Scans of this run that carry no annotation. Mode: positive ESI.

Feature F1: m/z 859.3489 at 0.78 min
mz, Int.
204.088, 1000
173.094, 524
704.349, 496
163.061, 400
532.260, 396
168.066, 296
138.056, 286
366.141, 271
431.214, 248
274.141, 243
126.056, 215
501.264, 199
329.182, 187
145.050, 167
705.351, 158
228.136, 154
186.076, 142
127.039, 117

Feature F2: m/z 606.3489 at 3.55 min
mz, Int.
301.072, 1000
279.134, 308
187.145, 128
302.074, 117
215.141, 91
463.122, 86
280.139, 56
287.140, 53
177.055, 53
140.072, 52
148.077, 51
449.195, 38
303.133, 34
448.182, 31
207.066, 27
145.028, 24
476.250, 23
188.151, 22

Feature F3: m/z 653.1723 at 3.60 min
mz, Int.
331.082, 1000
430.209, 678
284.140, 607
256.145, 372
333.158, 251
332.085, 191
125.073, 156
431.216, 121
316.130, 101
285.142, 70
199.181, 65
299.103, 52
177.056, 48
159.093, 46
147.078, 45
86.098, 41
257.147, 41
227.176, 40

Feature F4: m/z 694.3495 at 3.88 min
mz, Int.
478.262, 1000
479.267, 338
460.251, 133
307.242, 114
496.273, 108
126.023, 101
335.238, 80
480.265, 80
253.195, 50
461.254, 49
350.143, 44
224.060, 43
308.245, 37
353.248, 35
497.277, 31
197.135, 30
514.286, 29
199.151, 25

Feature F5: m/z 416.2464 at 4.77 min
mz, Int.
230.123, 1000
132.013, 621
302.142, 505
187.079, 354
161.133, 149
256.138, 134
184.117, 114
231.124, 103
339.157, 81
259.100, 80
109.101, 72
213.093, 70
188.082, 59
303.143, 55
179.143, 51
133.016, 48
133.103, 47
135.118, 46

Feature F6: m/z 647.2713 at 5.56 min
mz, Int.
299.140, 1000
647.271, 414
300.145, 170
443.181, 143
327.136, 130
441.166, 123
301.121, 85
255.115, 77
329.150, 65
286.131, 53
413.174, 46
205.100, 45
515.230, 42
302.125, 39
442.171, 38
190.088, 36
331.131, 35
301.152, 33

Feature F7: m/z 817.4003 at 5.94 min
mz, Int.
361.039, 1000
815.383, 953
817.396, 751
377.034, 266
203.018, 165
362.042, 138
359.022, 131
379.050, 72
315.037, 68
99.007, 51
241.034, 49
695.375, 48
199.024, 33
378.038, 31
201.002, 31
165.090, 30
257.028, 25
181.013, 25

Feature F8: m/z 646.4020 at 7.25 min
mz, Int.
469.365, 1000
470.371, 314
199.023, 68
471.370, 61
646.401, 42
627.389, 29
468.357, 17
181.012, 13
187.072, 11
451.356, 11
644.007, 10

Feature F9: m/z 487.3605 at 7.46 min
mz, Int.
487.361, 1000
375.172, 207
319.110, 151
376.177, 46
431.232, 40
263.051, 33
485.348, 33
320.107, 28

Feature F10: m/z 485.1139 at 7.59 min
mz, Int.
375.173, 1000
319.112, 837
485.112, 737
263.049, 479
376.173, 264
320.115, 156
431.234, 105
219.115, 103
245.130, 91
260.152, 57
217.138, 54
377.183, 54
393.179, 52
337.117, 45
203.117, 39
165.090, 38
128.956, 35
448.096, 35

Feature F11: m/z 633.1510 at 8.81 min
mz, Int.
633.152, 1000
357.069, 57
630.594, 33
267.000, 32
184.890, 30
369.383, 29
629.591, 29
311.295, 23
373.104, 23
197.083, 22
299.067, 21
283.266, 18
346.788, 18
329.245, 17
355.068, 17
223.067, 17
86.100, 17
184.072, 16

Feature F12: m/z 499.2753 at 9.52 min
mz, Int.
499.274, 1000
184.890, 264
226.951, 108
497.381, 99
90.978, 91
252.882, 84
158.966, 81
284.814, 48
242.848, 43
285.815, 40
320.865, 39

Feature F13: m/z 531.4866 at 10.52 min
mz, Int.
531.487, 1000
158.964, 262
226.951, 212
90.977, 210
200.953, 51
529.402, 50
216.927, 33
239.248, 29
329.135, 22
529.277, 21

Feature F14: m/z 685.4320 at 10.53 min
mz, Int.
685.434, 1000
216.925, 239
226.950, 237
158.965, 158
243.942, 61
90.979, 57
284.815, 55
664.654, 43
218.916, 41
683.555, 40
683.364, 40
683.435, 37
230.005, 37
132.986, 34

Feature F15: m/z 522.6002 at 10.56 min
mz, Int.
522.596, 1000
216.924, 163
158.965, 86
80.947, 84
481.288, 69
226.953, 64
184.889, 63
252.876, 63
90.977, 60
200.955, 35
309.132, 31
462.252, 31
482.276, 28

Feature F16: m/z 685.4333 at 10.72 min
mz, Int.
685.436, 1000
226.952, 285
216.922, 244
158.966, 65
218.922, 58
683.424, 54
282.276, 51
80.949, 38
627.561, 31
175.955, 30
283.277, 30
682.597, 28
410.860, 25
118.971, 25
237.111, 24

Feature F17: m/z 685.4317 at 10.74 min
mz, Int.
685.437, 1000
158.965, 135
226.951, 134
216.925, 132
683.432, 64
405.313, 42
218.920, 36
243.946, 31
343.229, 24
181.081, 23
627.569, 22

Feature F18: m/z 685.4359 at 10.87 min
mz, Int.
685.436, 1000

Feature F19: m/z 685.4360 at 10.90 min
mz, Int.
685.435, 1000

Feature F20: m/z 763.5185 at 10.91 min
mz, Int.
101.072, 1000
226.953, 429
216.924, 267
420.889, 78
218.922, 71
90.978, 62
352.903, 57
158.965, 55
102.076, 52
362.928, 48
294.941, 40
354.894, 38
430.917, 27
237.114, 23
763.518, 22
422.872, 22
336.931, 21

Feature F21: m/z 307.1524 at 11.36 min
mz, Int.
305.157, 1000
307.150, 117
251.124, 97
249.109, 69
261.109, 55

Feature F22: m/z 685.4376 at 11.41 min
mz, Int.
685.437, 1000
226.952, 52
683.634, 33
158.964, 24
683.432, 20
216.923, 19
237.115, 18
218.920, 17
683.359, 16
132.989, 15
309.167, 14
137.061, 14
343.221, 12
410.858, 10
682.559, 9

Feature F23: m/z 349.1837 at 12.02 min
mz, Int.
349.183, 1000
293.140, 112
347.168, 85
235.094, 35
291.161, 35
233.116, 34
90.978, 30
219.106, 27

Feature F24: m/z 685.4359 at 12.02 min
mz, Int.
685.436, 1000
226.954, 159
216.923, 97
158.965, 87
90.976, 44
683.631, 40
683.445, 38
218.919, 33
683.411, 29
200.949, 24
237.114, 23

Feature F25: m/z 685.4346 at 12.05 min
mz, Int.
685.435, 1000
226.951, 240
216.924, 117
683.636, 103
243.942, 82
218.921, 63
683.431, 51
158.965, 51
137.059, 46
107.968, 37
525.290, 35
200.953, 27
343.223, 26
184.890, 25
337.193, 25

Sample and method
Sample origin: Mus musculus
MS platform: maXis
Treatment: Salmonella infection
Material: feces
Extract: 50% methanol
Method: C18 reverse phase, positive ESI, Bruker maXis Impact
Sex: female
Health: healthy
Time: day 0
Title: SEED - Mouse Fecal Samples
MassIVE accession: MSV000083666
